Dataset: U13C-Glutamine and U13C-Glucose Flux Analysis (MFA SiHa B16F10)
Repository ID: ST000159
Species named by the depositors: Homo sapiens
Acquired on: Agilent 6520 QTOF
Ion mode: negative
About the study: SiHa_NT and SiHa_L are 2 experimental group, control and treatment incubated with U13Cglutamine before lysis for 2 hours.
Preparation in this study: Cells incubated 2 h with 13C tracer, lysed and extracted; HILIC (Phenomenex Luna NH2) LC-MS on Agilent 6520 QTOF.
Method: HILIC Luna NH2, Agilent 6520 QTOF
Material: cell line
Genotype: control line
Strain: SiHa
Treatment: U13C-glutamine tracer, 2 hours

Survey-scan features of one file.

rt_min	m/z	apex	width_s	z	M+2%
0.62	208.934	4.2e3	83	-	-
0.79	417.073	1.6e4	4	1	-
0.79	435.083	3.5e3	5	1	-
0.82	247.044	3.6e3	36	-	-
1.95	247.044	5.6e3	73	1	-
2.10	1040.038	6.2e3	6	-	-
2.32	205.159	6.8e3	29	-	-
2.37	343.170	3.9e3	27	1	-
2.40	474.222	5.2e3	29	-	-
2.42	445.186	2.6e4	28	1	-
2.45	281.248	3.3e3	19	1	-
2.47	473.218	1.8e4	28	-	-
2.49	599.231	5.5e3	18	1	28
2.52	641.572	4.7e3	14	1	26
2.54	165.041	5.2e3	11	-	-
2.54	285.097	5.2e3	52	1	-
2.55	239.059	6.1e3	11	1	20
2.55	313.079	4.5e3	13	1	22
2.55	465.163	3.6e3	10	-	-
2.57	405.156	1.6e4	14	1	13
2.57	391.287	9.6e3	39	1	-
2.57	211.079	6.8e3	13	-	-
2.57	331.267	4.9e3	33	1	10
2.57	93.034	4.1e3	8	-	-
2.59	223.029	5.0e3	13	-	-
2.60	264.160	2.0e4	12	-	-
2.60	271.100	9.3e3	15	1	-
2.60	441.132	3.6e3	22	-	-
2.62	996.011	9.0e3	32	1	6
2.62	966.000	5.7e3	33	-	-
2.62	966.996	5.6e3	29	1	-
2.62	1040.038	4.6e3	161	-	-
2.64	265.157	5.0e3	12	-	-
2.64	417.073	4.0e3	19	1	-
2.67	582.374	1.7e4	15	1	-
2.67	580.360	9.2e3	14	1	-
2.67	556.328	5.9e3	14	1	26
2.69	554.345	1.6e4	15	1	-
2.70	566.357	3.5e3	16	1	84
2.72	584.361	5.1e3	15	-	-
2.75	388.155	2.7e4	16	1	6
2.84	285.045	4.8e3	107	1	-
2.94	219.045	3.4e3	134	-	-
2.97	865.502	1.4e4	18	1	-
2.99	867.514	8.1e3	17	-	-
2.99	351.220	3.9e3	17	-	-
3.00	421.226	1.7e5	15	1	8
3.00	337.205	3.9e3	16	1	-
3.00	395.246	3.6e3	15	1	-
3.04	733.548	1.2e4	21	1	-
3.04	321.209	6.3e3	15	-	-
3.05	307.194	6.3e3	15	1	-
3.05	335.225	5.0e3	14	-	-
3.05	868.520	3.7e3	18	1	-
3.07	429.081	3.7e3	18	-	-
3.09	735.538	4.3e3	24	1	-
3.10	465.304	2.4e4	17	1	-
3.10	293.179	1.4e4	15	1	9
3.12	759.565	1.4e4	22	1	-
3.14	279.163	5.7e3	14	-	-
3.14	309.175	3.8e3	15	-	-
3.14	349.205	3.3e3	11	1	-
3.15	819.517	1.6e4	18	1	-
3.15	745.544	3.5e3	22	1	-
3.19	265.148	2.1e4	18	1	7
3.19	339.199	1.0e4	16	1	-
3.19	478.294	4.2e3	20	1	-
3.20	500.278	3.3e3	19	-	-
3.20	436.282	3.3e3	20	-	-
3.22	480.308	4.9e3	19	-	-
3.24	325.184	2.0e4	16	1	-
3.24	216.037	3.6e3	109	-	-
3.25	492.345	4.9e3	18	-	-
3.30	215.032	4.4e4	114	-	-
3.30	217.037	1.8e4	124	1	-
3.30	311.167	1.8e4	17	-	-
3.35	368.120	4.7e4	96	-	-
3.35	366.109	3.2e4	96	-	-
3.37	283.030	7.2e3	111	-	-
3.37	297.152	6.1e3	16	1	-
3.39	367.105	1.4e5	95	-	-
3.39	547.168	1.0e4	93	-	-
3.39	285.094	3.3e3	9	-	-
3.39	275.168	3.2e3	19	-	-
3.47	339.111	3.9e3	67	-	-
3.49	209.085	1.3e4	17	1	-
3.54	507.298	5.8e3	19	1	-
3.55	761.580	4.1e4	24	-	-
3.55	616.470	6.8e3	25	1	-
3.55	687.543	4.6e3	25	-	-
3.55	207.136	3.5e3	20	-	-
3.55	719.486	3.2e3	19	-	-
3.57	745.503	5.4e3	20	1	-
3.59	773.561	9.4e3	28	-	-
3.59	774.554	5.6e3	31	-	-
3.60	762.580	2.0e4	25	-	-
3.60	327.233	1.8e4	19	1	-
3.60	764.560	5.6e3	27	1	-
3.60	151.060	3.4e3	96	-	-
3.60	509.309	3.4e3	23	-	-
3.62	763.569	1.4e4	24	-	-
3.62	329.248	9.1e3	20	1	-
3.64	285.099	4.1e3	45	-	-
3.65	305.248	3.8e3	21	1	-
3.67	463.327	1.1e4	20	1	24
3.67	832.653	7.8e3	21	1	24
3.69	301.217	4.9e3	19	1	-
3.70	283.264	1.8e5	20	1	2
3.70	299.308	1.2e4	20	-	-
3.70	303.232	7.9e3	19	-	-
3.72	281.248	5.9e4	21	1	-
3.72	788.544	7.9e3	29	-	-
3.72	461.310	5.1e3	19	1	-
3.74	269.247	6.7e3	13	1	-
3.74	212.089	5.6e3	55	-	-
3.79	279.232	8.0e3	21	1	-
3.79	351.220	4.2e3	23	1	-
3.80	187.007	1.1e4	16	-	-
3.80	224.090	3.4e3	58	-	-
3.82	255.233	2.3e5	21	1	-
3.82	747.520	2.7e4	22	1	18
3.82	435.296	1.1e4	24	1	-
3.82	789.549	3.9e3	31	-	-
3.85	253.217	2.0e4	22	1	-
3.89	241.217	6.7e3	24	1	-
3.90	297.243	6.3e3	21	-	-
3.92	838.559	5.1e3	30	1	-
3.94	774.539	3.7e3	11	-	-
3.95	283.163	4.8e3	51	1	-
4.00	353.049	1.7e4	22	1	-
4.00	227.201	1.4e4	26	1	9
4.00	762.532	5.6e3	4	-	-
4.00	85.030	5.4e3	104	-	-
4.00	131.035	5.3e3	61	-	-
4.00	736.499	4.4e3	33	-	-
4.02	130.087	4.2e5	62	1	-
4.02	369.121	1.5e5	97	1	-
4.04	313.168	3.3e3	50	-	-
4.05	371.135	3.7e4	97	-	-
4.05	371.059	5.4e3	16	1	-
4.07	71.015	7.7e3	75	-	-
4.07	882.522	4.3e3	20	-	-
4.09	269.212	7.3e3	27	1	-
4.09	907.534	4.9e3	21	1	-
4.09	763.536	3.6e3	15	-	-
4.10	310.150	1.9e5	58	-	-
4.10	312.164	2.0e4	53	-	-
4.10	372.139	6.0e3	100	-	-
4.12	881.518	7.3e3	21	-	-
4.12	269.148	6.8e3	52	-	-
4.14	89.025	4.0e4	74	-	-
4.15	181.071	1.4e5	101	1	2
4.15	311.154	2.8e4	59	-	-
4.15	762.517	6.8e3	21	-	-
4.17	883.534	3.9e4	21	1	-
4.17	356.117	5.0e3	39	-	-
4.17	342.159	3.7e3	86	-	-
4.20	298.148	1.3e4	43	-	-
4.22	857.518	1.8e4	21	1	-
4.22	199.170	4.2e3	33	-	-
4.24	113.025	2.1e4	100	1	-
4.24	909.551	1.6e4	24	1	-
4.24	101.025	8.8e3	80	-	-
4.25	143.035	9.3e3	74	-	-
4.27	179.056	1.6e5	143	1	-
4.27	833.518	4.8e4	20	1	-
4.27	869.553	3.3e3	19	-	-
4.29	59.015	2.1e4	107	-	-
4.29	161.045	1.5e4	66	-	-
4.29	871.544	3.6e3	23	1	-
4.32	119.036	3.3e4	107	-	-
4.32	807.502	1.6e4	19	1	17
4.32	847.540	4.2e3	20	1	-
4.34	859.533	2.1e4	22	1	-
4.35	149.045	3.6e3	61	-	-
4.40	885.549	8.0e4	20	1	-
4.40	297.138	2.0e4	54	-	-
4.40	911.564	1.4e4	22	1	22
4.40	212.088	3.9e3	13	-	-
4.40	821.524	3.3e3	21	-	-
4.42	775.549	7.7e3	24	1	24
4.42	387.186	4.5e3	66	-	-
4.42	293.176	3.3e3	45	-	-
4.44	873.554	3.4e3	23	-	-
4.45	296.135	1.5e5	53	-	-
4.45	720.496	1.4e4	25	1	14
4.45	328.136	4.0e3	33	-	-
4.47	861.550	4.5e4	23	1	-
4.47	887.563	1.8e4	58	-	-
4.47	198.074	5.2e3	83	-	-
4.49	835.533	4.2e4	27	1	16
4.49	168.066	1.2e4	45	-	-
4.57	328.133	4.2e3	8	-	-
4.65	171.137	4.7e3	39	1	-
4.69	116.072	3.5e5	76	1	-
4.70	253.123	5.4e3	32	1	-
4.72	255.132	6.8e3	46	-	-
4.72	465.172	5.6e3	47	-	-
4.77	344.134	5.7e4	47	1	-
4.77	373.174	8.7e3	59	-	-
